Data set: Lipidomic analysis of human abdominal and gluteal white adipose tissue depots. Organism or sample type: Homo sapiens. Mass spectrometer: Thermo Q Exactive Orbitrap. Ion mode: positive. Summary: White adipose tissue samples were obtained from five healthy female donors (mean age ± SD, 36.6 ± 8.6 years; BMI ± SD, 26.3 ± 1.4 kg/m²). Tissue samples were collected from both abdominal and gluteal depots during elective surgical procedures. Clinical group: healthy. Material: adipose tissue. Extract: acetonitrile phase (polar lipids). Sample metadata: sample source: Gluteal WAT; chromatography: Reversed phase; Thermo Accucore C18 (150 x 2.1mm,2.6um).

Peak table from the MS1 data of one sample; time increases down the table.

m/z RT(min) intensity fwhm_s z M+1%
313.1627 30.19 5.2e4 21 - -
341.2327 30.23 6.7e4 135 - -
849.7745 30.23 6.6e4 90 - -
329.3614 30.23 5.6e4 29 - -
276.8791 30.23 5.3e4 24 - -
331.0027 30.28 4.1e5 741 - -
335.2212 30.28 7.6e4 563 - -
559.5178 30.28 6.1e4 101 - -
600.8902 30.28 5.3e4 21 - -
696.5794 30.28 5.1e4 37 - -
644.4956 30.32 1.3e5 544 - -
631.8102 30.32 1.0e5 605 - -
263.2375 30.32 8.6e4 1291 - -
502.4115 30.32 6.7e4 24 - -
293.1965 30.37 1.4e5 1762 - -
563.8228 30.37 1.1e5 445 - -
894.8119 30.37 6.2e4 74 - -
358.2013 30.41 6.0e4 21 - -
255.1962 30.41 5.7e4 13 - -
267.2324 30.41 5.4e4 58 - -
464.8955 30.41 5.3e4 16 - -
395.2780 30.45 4.8e4 16 - -
310.2380 30.45 4.8e4 16 - -
585.4777 30.50 6.2e4 278 - -
550.4175 30.50 5.4e4 21 - -
333.3005 30.54 1.0e5 1275 - -
363.1722 30.54 6.6e4 29 - -
664.8880 30.54 6.0e4 69 - -
516.3919 30.54 5.3e4 40 - -
270.2148 30.59 6.8e4 1089 - -
367.2469 30.59 6.3e4 24 - -
586.5421 30.63 1.8e5 890 - -
879.7488 30.63 6.2e4 24 - -
408.9175 30.63 6.1e4 19 - -
905.7600 30.63 5.7e4 74 - -
353.9016 30.68 7.0e4 29 - -
654.8586 30.68 6.2e4 13 - -
476.9052 30.68 5.7e4 58 - -
362.2265 30.72 6.4e4 42 - -
779.8119 30.72 5.4e4 29 - -
309.2047 30.76 2.0e5 963 - -
659.2886 30.76 1.7e5 345 - -
269.2481 30.76 1.0e5 1267 - -
810.7521 30.76 7.5e4 374 - -
846.4863 30.76 6.7e4 135 - -
341.3057 30.81 1.6e5 1765 - -
261.1490 30.81 6.4e4 34 - -
537.3961 30.81 5.9e4 21 - -
627.2379 30.81 5.9e4 21 - -
546.8325 30.85 3.8e5 456 - -
319.2252 30.85 7.4e4 430 - -
371.8853 30.85 7.1e4 587 - -
315.1789 30.85 6.0e4 40 - -
481.2848 30.85 5.9e4 53 - -
803.5447 30.85 5.7e4 40 - -
267.1581 30.90 8.7e4 765 - -
740.7662 30.90 8.6e4 326 - -
659.5142 30.90 6.2e4 64 - -
425.3663 30.94 1.0e5 847 - -
347.3163 30.94 6.0e4 13 - -
287.2223 30.99 9.9e4 613 - -
614.9036 30.99 6.3e4 24 - -
670.5635 30.99 6.2e4 66 - -
357.2042 30.99 4.9e4 11 - -
342.8693 31.03 2.4e5 459 - -
469.3940 31.03 1.1e5 847 - -
767.7853 31.03 7.5e4 257 - -
601.5241 31.03 5.4e4 56 - -
478.9282 31.07 8.3e4 411 - -
263.1647 31.07 6.1e4 53 - -
344.2994 31.07 5.8e4 24 - -
336.2387 31.07 5.5e4 32 - -
455.3143 31.12 1.6e5 645 - -
381.2256 31.12 9.0e4 552 - -
367.2466 31.12 5.2e4 27 - -
600.8904 31.12 4.7e4 21 - -
837.7370 31.16 7.1e4 103 - -
409.2722 31.16 6.2e4 34 - -
537.3962 31.16 5.9e4 29 - -
325.2722 31.16 5.5e4 48 - -
478.1793 31.21 8.1e4 701 - -
362.2266 31.21 5.8e4 61 - -
356.3894 31.21 5.5e4 19 - -
688.5225 31.25 7.8e4 568 - -
672.5268 31.25 7.5e4 613 - -
585.4776 31.25 6.2e4 72 - -
306.2432 31.25 6.0e4 122 - -
317.3055 31.25 5.7e4 24 - -
531.4095 31.29 6.0e4 48 - -
363.1719 31.29 5.9e4 21 - -
420.9689 31.34 1.1e5 265 - -
267.1210 31.34 6.3e4 37 - -
313.1628 31.34 5.9e4 66 - -
325.2928 31.34 5.4e4 24 - -
311.1274 31.34 5.3e4 50 - -
311.2569 31.38 1.3e5 879 - -
879.7481 31.38 6.3e4 21 - -
409.2581 31.38 5.1e4 32 - -
281.1739 31.43 1.3e5 1261 - -
337.2354 31.43 1.0e5 971 - -
852.7315 31.43 7.1e4 42 - -
548.8295 31.47 2.4e5 435 - -
372.3201 31.47 2.3e5 679 - -
464.9124 31.47 9.1e4 281 - -
314.2778 31.47 9.1e4 1072 - -
541.4516 31.47 8.8e4 773 - -
546.9158 31.47 7.1e4 247 - -
358.2013 31.47 5.9e4 27 - -
544.8924 31.47 5.8e4 19 - -
582.8638 31.47 5.1e4 19 - -
558.5106 31.52 7.0e4 45 - -
305.1729 31.52 6.8e4 69 - -
818.7824 31.56 1.9e5 241 - -
888.7672 31.56 1.2e5 231 - -
408.9176 31.56 6.0e4 61 - -
559.5176 31.56 5.9e4 40 - -
418.3495 31.56 5.7e4 56 - -
480.8418 31.60 2.7e5 416 - -
633.8073 31.60 6.7e4 66 - -
518.3704 31.60 5.7e4 16 - -
357.2042 31.60 5.7e4 24 - -
437.8762 31.65 3.2e5 1075 - -
425.2158 31.65 3.2e5 896 - -
315.2537 31.65 1.0e5 557 - -
353.2306 31.65 6.8e4 326 - -
325.2002 31.65 6.4e4 249 - -
255.1960 31.65 6.2e4 77 - -
1090.7325 31.65 6.0e4 34 - -
761.2219 31.65 5.9e4 13 - -
991.8055 31.65 5.9e4 19 - -
331.2102 31.65 5.6e4 19 - -
325.2375 31.65 5.4e4 29 - -
306.2431 31.69 8.2e4 24 - -
803.5437 31.69 6.4e4 11 - -
879.7481 31.69 6.2e4 56 - -
336.2386 31.69 6.0e4 58 - -
310.2374 31.69 5.4e4 56 - -
331.2246 31.69 5.4e4 24 - -
618.3498 31.74 2.3e5 794 - -
402.3584 31.74 6.8e4 24 - -
427.2462 31.74 6.6e4 34 - -
298.2462 31.74 6.1e4 111 - -
493.1231 31.74 5.6e4 34 - -
553.4607 31.78 1.7e5 488 - -
489.8770 31.78 1.0e5 276 - -
337.2165 31.78 8.4e4 640 - -
286.9077 31.78 7.5e4 424 - -
660.2919 31.78 6.8e4 278 - -
326.3424 31.78 5.9e4 80 - -
344.2993 31.78 5.8e4 21 - -
573.8514 31.82 2.3e5 960 - -
371.3274 31.82 7.6e4 1054 - -
367.2465 31.82 6.6e4 50 - -
905.7597 31.82 6.2e4 50 - -
341.2327 31.82 6.1e4 40 - -
537.3958 31.82 5.7e4 16 - -
354.8951 31.87 3.6e5 331 - -
261.0773 31.87 1.9e5 323 - -
385.1549 31.87 1.7e5 650 - -
808.7534 31.87 7.7e4 207 - -
303.2899 31.87 5.6e4 24 - -
349.0607 31.91 2.6e5 648 - -
284.9107 31.91 2.1e5 608 - -
470.3338 31.91 9.1e4 669 - -
1022.7450 31.91 8.4e4 183 - -
269.1746 31.91 6.6e4 109 - -
353.9016 31.91 6.2e4 53 - -
395.2780 31.91 5.6e4 21 - -
284.9939 31.96 1.6e5 313 - -
267.1725 31.96 1.6e5 1224 - -
257.1000 31.96 8.9e4 920 - -
665.4619 31.96 8.2e4 823 - -
478.8449 32.00 4.1e5 488 - -
453.3263 32.00 1.9e5 882 - -
684.8045 32.00 1.8e5 289 - -
584.4744 32.00 1.7e5 871 - -
820.7795 32.00 1.4e5 228 - -
906.7769 32.00 7.6e4 93 - -
371.8853 32.00 6.9e4 16 - -
613.5610 32.00 6.8e4 135 - -
654.8591 32.00 6.6e4 34 - -
601.5241 32.00 6.5e4 21 - -
675.4159 32.00 6.5e4 368 - -
413.2384 32.00 5.5e4 56 - -
447.2793 32.05 2.9e5 853 - -
442.3022 32.05 2.2e5 648 - -
363.3112 32.05 9.6e4 1113 - -
335.2565 32.05 7.4e4 334 - -
391.3419 32.05 6.3e4 26 - -
774.2744 32.09 6.5e4 40 - -
325.2373 32.09 6.3e4 29 - -
415.2735 32.13 3.0e5 815 - -
460.3643 32.13 1.1e5 866 - -
293.1735 32.13 9.6e4 579 - -
624.9318 32.13 9.2e4 212 - -
570.4378 32.13 8.8e4 334 - -
307.1903 32.13 7.4e4 218 - -
271.1158 32.13 6.8e4 48 - -
577.5200 32.13 6.1e4 19 - -
810.7200 32.13 5.6e4 21 - -
